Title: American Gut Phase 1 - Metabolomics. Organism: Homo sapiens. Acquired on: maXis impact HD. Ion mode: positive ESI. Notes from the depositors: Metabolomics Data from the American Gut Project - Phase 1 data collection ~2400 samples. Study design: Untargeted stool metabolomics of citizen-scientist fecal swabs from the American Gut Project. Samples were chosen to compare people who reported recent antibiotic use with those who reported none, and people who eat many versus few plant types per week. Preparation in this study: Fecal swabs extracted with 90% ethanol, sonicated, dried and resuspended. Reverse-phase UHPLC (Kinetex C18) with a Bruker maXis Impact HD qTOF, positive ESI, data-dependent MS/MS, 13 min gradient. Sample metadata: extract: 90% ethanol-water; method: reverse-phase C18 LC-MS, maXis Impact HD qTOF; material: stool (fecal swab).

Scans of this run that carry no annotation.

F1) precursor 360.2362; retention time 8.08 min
# MAIN PEAKS (>20%)
360.2349
# OTHER PEAKS (<20%)
358.3860	338.2187	311.2925	297.1152	260.0315	251.0743	233.0684	227.1050	222.9370	218.0991	196.0852	191.1096	189.0392	175.0766	174.0717	106.0865	88.0782

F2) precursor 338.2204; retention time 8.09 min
# MAIN PEAKS (>20%)
338.2229
# OTHER PEAKS (<20%)
336.2943	321.1109	312.2918	311.2982	292.8391	279.9409	251.0767	233.0694	215.0620	205.0898	196.0829	184.1674	164.0285	163.0296	161.0625	143.1075	112.1223

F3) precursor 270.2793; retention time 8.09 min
# MAIN PEAKS (>20%)
270.2806
# OTHER PEAKS (<20%)
252.2643	242.2503	181.1608	161.9883	126.1265	113.1294	95.0828	85.0986	83.0865

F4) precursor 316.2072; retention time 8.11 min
# MAIN PEAKS (>20%)
316.2069
# OTHER PEAKS (<20%)
314.2704	311.2950	311.2791	298.2718	289.1750	279.1100	277.0984	251.0786	207.0505	190.0477	183.0769	163.0267	162.0626	152.0652	149.0595	139.0510	109.1030

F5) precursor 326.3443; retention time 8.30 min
# MAIN PEAKS (>20%)
326.3434
# OTHER PEAKS (<20%)
324.3278	310.3025	308.2570	284.2990	282.2590	278.3310	268.2686	263.2342	253.1027	246.1077	221.1312	175.0268	174.0998	125.1005	116.9702	97.0991	81.0658

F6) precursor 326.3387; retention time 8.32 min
# MAIN PEAKS (>20%)
326.3417
# OTHER PEAKS (<20%)
324.3265	310.3090	307.2235	303.2887	287.1401	286.3018	285.0803	270.9557	268.2631	184.0873	174.9631	148.0775	133.0834	100.1112

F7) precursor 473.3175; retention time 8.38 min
# MAIN PEAKS (>20%)
473.3210	418.2591	417.2546	362.1969	361.1930	305.1310	249.0678
# OTHER PEAKS (<20%)
471.3343	461.9403	363.1735	361.1400	306.1320	249.0425	147.1125

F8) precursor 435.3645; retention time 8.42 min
# MAIN PEAKS (>20%)
98.9839
# OTHER PEAKS (<20%)
433.2997	432.8247	415.3506	360.9619	285.0398	268.1837	232.9956	229.0052	221.0196	213.0074	210.9973	198.9694	188.0773	162.9144	119.0936	116.9934	103.0393

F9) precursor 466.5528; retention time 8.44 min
# MAIN PEAKS (>20%)
464.5518	449.3628	447.4057	420.9556	383.9528	327.2639	274.1149	242.2767	236.1379	214.1894	202.8923	184.1301	177.9365	134.0897	133.0837

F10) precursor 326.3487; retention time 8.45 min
# MAIN PEAKS (>20%)
285.2961	284.2945
# OTHER PEAKS (<20%)
324.3190	286.3012	282.3194	268.1700	266.2941	244.2319	177.1129	131.0552	123.1190	98.0947	85.0681

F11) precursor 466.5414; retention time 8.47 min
# MAIN PEAKS (>20%)
464.3030	450.4208	449.3728	446.3986	420.3794	384.7148	354.2562	323.8123	299.0783	249.1254	248.9624	239.1909	228.1913	227.2091	170.1681	125.0601	105.0686	91.0565

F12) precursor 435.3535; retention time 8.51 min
# MAIN PEAKS (>20%)
98.9843
# OTHER PEAKS (<20%)
433.3668	433.3028	365.8263	301.1071	276.1134	270.3156	267.1759	250.0765	249.0819	230.9298	229.0022	214.9881	213.0161	210.9902	197.0200	194.9888	176.9859

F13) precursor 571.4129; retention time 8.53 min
# MAIN PEAKS (>20%)
569.4022
# OTHER PEAKS (<20%)
571.4120	476.3198	429.2795	307.2571	289.2344	275.1118	243.1752	231.1973	214.1591	193.1458	185.1362	175.1433	173.1557	144.1006	117.0896	115.1111	81.0309

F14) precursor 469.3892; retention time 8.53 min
# MAIN PEAKS (>20%)
469.3889	467.3335
# OTHER PEAKS (<20%)
467.5343	467.4273	467.2620	466.5350	451.3897	431.8166	430.3872	411.3380	393.3409	375.9378	371.1227	240.1566	183.0990	172.8878	166.1329	161.1333

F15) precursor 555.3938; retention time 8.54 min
# MAIN PEAKS (>20%)
555.3867
# OTHER PEAKS (<20%)
553.3999	552.8822	536.4619	535.3766	445.3785	438.1493	318.8305	310.8373	283.2803	282.2784	233.1702	165.0927	146.9742	136.8815	117.0917	99.1189	90.9772

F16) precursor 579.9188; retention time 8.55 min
# MAIN PEAKS (>20%)
578.3874	577.5197	577.4050	559.4704	475.9754	463.4229	418.9951	311.8597	311.2864	280.0246	244.1881	231.1960	174.9006	173.1528	133.1092	133.0849	83.0705	83.0482

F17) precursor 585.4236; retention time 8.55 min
# MAIN PEAKS (>20%)
585.4310	583.4109	582.9055	582.4064
# OTHER PEAKS (<20%)
583.9123	583.3456	578.2023	561.6805	558.0138	413.9766	345.3447	247.9306	246.9200	228.1609	227.1332	221.9883	165.0939	115.9623

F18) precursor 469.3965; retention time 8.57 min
# MAIN PEAKS (>20%)
467.5424	467.3378	466.5361
# OTHER PEAKS (<20%)
467.8167	467.2723	466.4751	433.1867	382.0949	311.2960	311.0782	245.8740	221.1375	168.9811	159.0242

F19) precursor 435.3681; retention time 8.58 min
# MAIN PEAKS (>20%)
98.9841
# OTHER PEAKS (<20%)
433.3018	418.3557	357.2280	281.1075	267.1660	229.0000	213.0049	208.9101	207.1419	199.9939	180.9779	179.0054	169.1992	151.0948	116.9953	89.0574	77.9836

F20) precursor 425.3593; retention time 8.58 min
# MAIN PEAKS (>20%)
425.3577	423.2936
# OTHER PEAKS (<20%)
423.3308	411.1310	409.2614	406.2757	379.3235	363.2141	359.7725	286.8214	243.8355	165.0725	117.0865	116.0753	96.0792	95.0879	86.0948	85.0293

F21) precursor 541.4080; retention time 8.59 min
# MAIN PEAKS (>20%)
541.4104
# OTHER PEAKS (<20%)
539.0425	538.5358	525.4393	501.1691	373.0965	340.0674	297.0793	283.2943	283.2656	282.2831	278.8376	268.8474	261.7353	256.2623	256.2158	177.1142	165.0943

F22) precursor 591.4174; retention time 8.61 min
# MAIN PEAKS (>20%)
589.4215	589.3852	588.8923	588.3876	310.3118	227.1979
# OTHER PEAKS (<20%)
589.8915	588.0566	581.8918	531.3855	337.3664	335.2409	312.2907	311.3090	289.2435	203.1268	140.0833	133.0858

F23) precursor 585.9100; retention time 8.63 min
# MAIN PEAKS (>20%)
582.9218	582.8746	227.2014
# OTHER PEAKS (<20%)
582.3813	558.0175	493.8616	311.2945	286.7201	271.1654	269.8686	228.2031	221.1389	211.8187	211.1472	202.1535	192.1273	117.0936	102.0804

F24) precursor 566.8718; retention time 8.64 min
# MAIN PEAKS (>20%)
310.3093	227.2023
# OTHER PEAKS (<20%)
564.3593	563.4609	547.3432	505.2977	453.4832	419.2384	311.3061	302.2970	283.2701	282.2727	268.2036	261.1750	172.1160	156.0135	134.0876	133.0850

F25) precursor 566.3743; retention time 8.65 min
# MAIN PEAKS (>20%)
566.3746	282.2791	227.2002
# OTHER PEAKS (<20%)
564.4102	563.3947	563.2839	362.2909	311.3005	283.2692	252.2369	231.1624	228.2000	214.9903	175.1378	133.0872	117.0926	117.0598	89.0593

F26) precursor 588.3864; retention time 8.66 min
# MAIN PEAKS (>20%)
588.3861	586.0457	558.0175	227.1972	175.1321	117.0928
# OTHER PEAKS (<20%)
586.4082	585.9186	559.0303	475.9966	431.3023	352.3248	345.7368	255.2332	223.1291	171.1076	115.1118	99.1227

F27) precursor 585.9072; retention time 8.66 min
# MAIN PEAKS (>20%)
585.9103	583.4910	558.0168	331.9536	299.1471	275.6972	255.2319	229.9648	227.2011	199.1665	191.7963	175.1308	166.0981	135.0841	117.0893	115.1100	86.0609	81.0310

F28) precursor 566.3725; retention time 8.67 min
# MAIN PEAKS (>20%)
566.3714	310.3098	282.2821	227.2014
# OTHER PEAKS (<20%)
564.4014	564.3520	562.8958	537.3488	327.3382	311.3182	311.2922	228.2093	183.1784	175.1343	165.0879	145.0190	117.0524	99.0830

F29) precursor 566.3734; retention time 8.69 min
# MAIN PEAKS (>20%)
566.3716
# OTHER PEAKS (<20%)
564.3819	563.4010	547.4822	528.8984	333.2519	310.3110	299.3090	282.2809	266.1897	255.2440	227.2002	180.0551	175.1344	165.0886	145.1085	117.0560	116.0739

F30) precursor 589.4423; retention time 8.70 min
# MAIN PEAKS (>20%)
586.0523	233.1737	227.1996	199.1703	175.1314	173.1526	117.0908	115.1098
# OTHER PEAKS (<20%)
559.0164	449.9846	389.0597	382.7639	291.2152	234.1798	157.1212	118.0937	101.0969	86.0616
